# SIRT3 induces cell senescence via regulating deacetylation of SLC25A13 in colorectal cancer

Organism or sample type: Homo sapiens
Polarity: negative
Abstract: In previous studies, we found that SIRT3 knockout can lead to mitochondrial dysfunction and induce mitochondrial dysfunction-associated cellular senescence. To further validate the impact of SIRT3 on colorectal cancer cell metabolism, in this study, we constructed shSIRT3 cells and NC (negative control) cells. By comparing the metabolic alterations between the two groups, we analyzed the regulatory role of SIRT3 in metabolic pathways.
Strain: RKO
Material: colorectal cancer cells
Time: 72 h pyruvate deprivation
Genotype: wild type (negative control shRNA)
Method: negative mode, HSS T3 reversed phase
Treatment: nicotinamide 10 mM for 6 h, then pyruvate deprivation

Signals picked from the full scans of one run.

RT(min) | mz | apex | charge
0.89 | 216.0263 | 6.1e5 | -
0.91 | 527.9016 | 2.1e6 | -
0.91 | 450.7581 | 2.0e6 | -
0.91 | 96.9651 | 1.9e6 | -
0.91 | 281.9773 | 1.5e6 | -
0.91 | 309.9670 | 1.3e6 | -
0.91 | 467.8993 | 1.3e6 | -
0.91 | 256.8752 | 1.3e6 | -
0.91 | 361.9178 | 1.3e6 | -
0.91 | 313.0431 | 1.3e6 | -
0.91 | 252.8564 | 1.3e6 | -
0.91 | 445.9173 | 1.3e6 | -
0.91 | 525.8575 | 1.2e6 | -
0.91 | 419.8763 | 1.2e6 | -
0.91 | 483.9386 | 1.2e6 | -
0.91 | 374.9380 | 1.2e6 | -
0.91 | 625.8780 | 1.2e6 | -
0.91 | 325.9589 | 1.2e6 | -
0.91 | 318.9765 | 1.1e6 | -
0.91 | 142.9732 | 1.1e6 | -
0.91 | 401.9357 | 1.0e6 | -
0.91 | 581.8191 | 9.8e5 | -
0.91 | 406.7766 | 8.5e5 | -
0.91 | 647.8599 | 8.0e5 | -
0.91 | 210.0269 | 6.6e5 | -
0.91 | 481.8758 | 6.4e5 | -
0.91 | 317.9277 | 6.2e5 | -
0.91 | 360.0031 | 5.8e5 | -
0.91 | 230.8566 | 5.6e5 | -
0.92 | 247.0559 | 1.9e6 | -
0.92 | 358.0062 | 1.9e6 | -
0.92 | 254.9009 | 1.3e6 | -
0.92 | 394.7964 | 1.2e6 | -
0.92 | 420.0062 | 1.2e6 | -
0.92 | 346.0892 | 1.1e6 | -
0.92 | 228.8594 | 9.4e5 | -
0.92 | 510.7612 | 9.2e5 | -
0.92 | 264.0715 | 8.5e5 | -
0.92 | 204.0498 | 7.6e5 | -
0.92 | 296.8675 | 7.6e5 | -
0.92 | 280.0343 | 7.4e5 | -
0.92 | 365.0003 | 6.6e5 | -
0.92 | 472.8179 | 5.5e5 | -
0.92 | 705.8179 | 5.3e5 | -
0.93 | 170.9004 | 2.1e6 | -
0.93 | 289.0317 | 1.8e6 | -
0.93 | 398.0241 | 1.8e6 | -
0.93 | 207.0081 | 1.6e6 | -
0.93 | 292.9222 | 1.6e6 | -
0.93 | 514.8024 | 1.5e6 | -
0.93 | 310.8625 | 1.5e6 | -
0.93 | 576.8024 | 1.4e6 | -
0.93 | 476.9564 | 1.2e6 | -
0.93 | 220.0811 | 1.2e6 | -
0.93 | 288.8154 | 1.2e6 | -
0.93 | 350.8153 | 1.1e6 | -
0.93 | 352.8597 | 1.1e6 | -
0.93 | 110.9834 | 1.1e6 | -
0.93 | 318.8752 | 1.1e6 | -
0.93 | 348.8181 | 1.1e6 | -
0.93 | 554.8205 | 1.1e6 | -
0.93 | 436.9379 | 1.1e6 | -
0.93 | 286.8182 | 1.1e6 | -
0.93 | 98.9719 | 1.1e6 | -
0.93 | 290.9640 | 1.0e6 | -
0.93 | 312.8595 | 9.9e5 | -
0.93 | 498.9381 | 9.4e5 | -
0.93 | 512.7584 | 8.9e5 | -
0.93 | 268.9821 | 8.1e5 | -
0.93 | 474.7842 | 7.8e5 | -
0.93 | 410.8184 | 7.8e5 | -
0.93 | 261.8040 | 7.6e5 | -
0.93 | 408.7736 | 7.3e5 | -
0.93 | 221.8329 | 7.1e5 | -
0.93 | 258.0371 | 6.3e5 | -
0.93 | 478.8258 | 6.2e5 | -
0.93 | 237.9873 | 5.9e5 | -
0.93 | 158.9236 | 5.6e5 | -
0.95 | 412.8805 | 2.1e6 | -
0.95 | 259.8069 | 1.8e6 | -
0.95 | 396.8409 | 1.8e6 | -
0.95 | 290.8597 | 1.5e6 | -
0.95 | 454.7997 | 1.5e6 | -
0.95 | 304.0429 | 1.3e6 | -
0.95 | 232.9010 | 1.3e6 | -
0.95 | 82.9700 | 1.2e6 | -
0.95 | 228.9636 | 1.0e6 | -
0.95 | 330.0582 | 9.6e5 | -
0.95 | 532.8389 | 9.3e5 | -
0.95 | 138.9128 | 8.7e5 | -
0.95 | 136.8898 | 8.1e5 | -
0.95 | 172.8975 | 7.7e5 | -
0.95 | 96.9366 | 5.7e5 | -
0.95 | 290.8125 | 4.6e5 | -
0.95 | 424.9013 | 4.2e5 | -
0.96 | 134.8927 | 2.1e6 | -
0.96 | 277.1028 | 1.6e6 | -
0.96 | 548.0141 | 1.6e6 | -
0.96 | 234.0137 | 1.4e6 | -
0.96 | 102.0177 | 6.8e5 | -
0.96 | 156.9305 | 5.2e5 | -
0.98 | 260.0876 | 1.8e6 | -
0.98 | 213.0154 | 1.8e6 | -
0.98 | 233.0764 | 1.7e6 | -
0.98 | 760.2594 | 1.6e6 | -
0.98 | 308.9768 | 1.2e6 | -
0.98 | 347.9961 | 1.1e6 | -
0.98 | 285.9966 | 8.5e5 | -
0.98 | 192.9892 | 6.7e5 | -
0.98 | 388.0636 | 5.9e5 | -
0.98 | 119.0331 | 5.4e5 | -
0.98 | 168.9890 | 5.0e5 | -
0.98 | 156.0648 | 4.1e5 | -
0.99 | 644.0269 | 2.0e6 | -
0.99 | 709.1183 | 1.7e6 | -
0.99 | 655.1063 | 1.7e6 | -
0.99 | 347.0734 | 1.6e6 | -
0.99 | 188.0190 | 1.5e6 | -
0.99 | 442.9855 | 1.4e6 | -
0.99 | 229.0467 | 1.4e6 | -
0.99 | 162.9761 | 1.2e6 | -
0.99 | 266.0870 | 1.1e6 | -
0.99 | 153.0287 | 9.9e5 | -
0.99 | 114.0541 | 9.9e5 | -
0.99 | 580.0271 | 9.5e5 | -
0.99 | 268.9588 | 9.3e5 | -
0.99 | 358.0531 | 8.1e5 | -
0.99 | 701.9853 | 7.4e5 | -
0.99 | 391.0160 | 6.4e5 | -
0.99 | 164.9732 | 6.4e5 | -
1.00 | 845.9878 | 1.6e6 | -
1.00 | 354.1028 | 1.6e6 | -
1.00 | 743.9704 | 1.6e6 | -
1.00 | 805.9689 | 1.5e6 | -
1.00 | 867.9701 | 1.3e6 | -
1.00 | 322.1129 | 1.1e6 | -
1.00 | 405.9548 | 5.9e5 | -
1.02 | 124.9990 | 1.9e6 | -
1.02 | 332.9123 | 1.3e6 | -
1.02 | 214.9504 | 7.6e5 | -
1.02 | 132.9625 | 5.1e5 | -
1.02 | 601.0065 | 4.1e5 | -
1.03 | 274.9539 | 2.1e6 | -
1.03 | 192.9683 | 1.9e6 | -
1.03 | 372.9303 | 1.8e6 | -
1.03 | 116.0334 | 1.7e6 | -
1.03 | 225.9849 | 1.5e6 | -
1.03 | 230.9898 | 1.3e6 | -
1.03 | 257.8778 | 1.0e6 | -
1.03 | 350.9485 | 1.0e6 | -
1.03 | 248.9302 | 9.9e5 | -
1.03 | 270.9123 | 9.7e5 | -
1.03 | 310.9304 | 9.7e5 | -
1.03 | 450.7580 | 7.9e5 | -
1.03 | 295.8514 | 7.1e5 | -
1.03 | 197.0206 | 6.9e5 | -
1.03 | 394.9117 | 6.1e5 | -
1.03 | 390.7551 | 5.5e5 | -
1.03 | 272.9093 | 5.2e5 | -
1.03 | 452.7555 | 4.8e5 | -
1.03 | 430.8886 | 4.6e5 | -
1.03 | 492.8887 | 4.6e5 | -
1.03 | 283.9439 | 4.5e5 | -
1.03 | 344.7764 | 4.5e5 | -
1.03 | 256.9951 | 4.1e5 | -
1.03 | 470.9068 | 4.0e5 | -
1.03 | 486.0141 | 3.8e5 | -
1.03 | 354.8261 | 3.8e5 | -
1.03 | 330.8678 | 3.5e5 | -
1.03 | 167.0099 | 3.2e5 | -
1.05 | 336.0495 | 1.4e6 | -
1.05 | 187.0708 | 7.2e5 | -
1.05 | 96.9710 | 6.8e5 | -
1.05 | 374.9379 | 6.3e5 | -
1.05 | 386.7612 | 5.5e5 | -
1.05 | 498.9381 | 5.3e5 | -
1.05 | 293.8545 | 4.8e5 | -
1.05 | 286.9693 | 4.4e5 | -
1.05 | 266.9220 | 4.2e5 | -
1.05 | 416.8261 | 4.0e5 | -
1.05 | 348.9693 | 3.7e5 | -
1.05 | 328.7552 | 3.7e5 | -
1.05 | 168.8559 | 3.6e5 | -
1.05 | 237.9874 | 3.6e5 | -
1.05 | 410.7401 | 3.3e5 | -
1.05 | 296.9980 | 3.1e5 | -
1.05 | 348.7708 | 3.0e5 | -
1.05 | 350.7845 | 2.6e5 | -
1.05 | 176.0079 | 2.4e5 | -
1.06 | 378.9796 | 1.6e6 | -
1.06 | 96.9651 | 1.5e6 | -
1.06 | 257.8099 | 1.4e6 | -
1.06 | 312.8595 | 6.0e5 | -
1.06 | 155.8638 | 5.7e5 | -
1.06 | 189.9872 | 5.5e5 | -
1.06 | 350.8151 | 4.8e5 | -
1.06 | 347.8227 | 4.1e5 | -
1.06 | 358.0894 | 3.9e5 | -
1.06 | 512.7581 | 3.9e5 | -
1.06 | 406.7763 | 3.5e5 | -
